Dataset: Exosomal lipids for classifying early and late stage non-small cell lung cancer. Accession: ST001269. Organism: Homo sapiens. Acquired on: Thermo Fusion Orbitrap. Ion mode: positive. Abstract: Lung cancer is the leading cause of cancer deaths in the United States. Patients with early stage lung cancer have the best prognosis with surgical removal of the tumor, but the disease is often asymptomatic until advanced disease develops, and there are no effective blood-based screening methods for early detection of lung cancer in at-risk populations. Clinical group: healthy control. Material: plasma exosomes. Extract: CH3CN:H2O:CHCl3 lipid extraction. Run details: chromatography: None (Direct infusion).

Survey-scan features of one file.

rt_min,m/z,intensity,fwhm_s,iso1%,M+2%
3.85,780.554,7.7e4,119,-,-
3.85,596.899,3.5e4,151,-,-
3.85,512.504,3.3e4,135,-,-
3.85,756.554,2.3e4,43,-,-
3.85,598.848,2.0e4,43,-,-
4.12,202.078,2.0e6,22,-,-
4.21,682.806,3.7e4,119,-,-
4.21,590.401,2.4e4,65,-,-
4.29,780.553,7.4e4,43,-,-
4.29,659.983,2.9e4,103,-,-
4.29,551.381,2.9e4,38,-,-
4.29,648.577,2.8e4,135,-,-
4.29,465.143,2.8e4,65,-,-
4.29,448.350,2.8e4,76,-,-
4.29,376.319,2.7e4,32,-,-
4.29,759.588,2.6e4,119,-,-
4.29,337.308,2.3e4,38,-,-
4.38,739.835,2.7e4,32,-,-
4.38,205.159,2.4e4,27,-,-
4.47,637.854,2.6e4,81,-,-
4.47,896.797,2.5e4,70,-,-
4.47,799.830,2.1e4,49,-,-
4.56,359.204,3.3e4,81,-,-
4.56,535.873,2.8e4,135,-,-
4.56,442.338,2.8e4,65,-,-
4.56,815.700,2.7e4,65,-,-
4.56,437.374,2.3e4,49,-,-
4.56,638.378,2.3e4,38,-,-
4.56,207.159,2.1e4,76,-,-
4.65,876.802,1.1e5,113,-,-
4.65,287.222,3.1e4,38,-,-
4.65,785.653,3.0e4,254,-,-
4.65,804.552,2.7e4,43,-,-
4.65,336.927,2.6e4,140,-,-
4.65,645.466,2.4e4,49,-,-
4.65,410.472,2.3e4,54,-,-
4.65,804.845,2.3e4,38,-,-
4.65,561.875,2.2e4,49,-,-
4.65,564.340,2.0e4,32,-,-
5.19,664.887,3.4e4,237,-,-
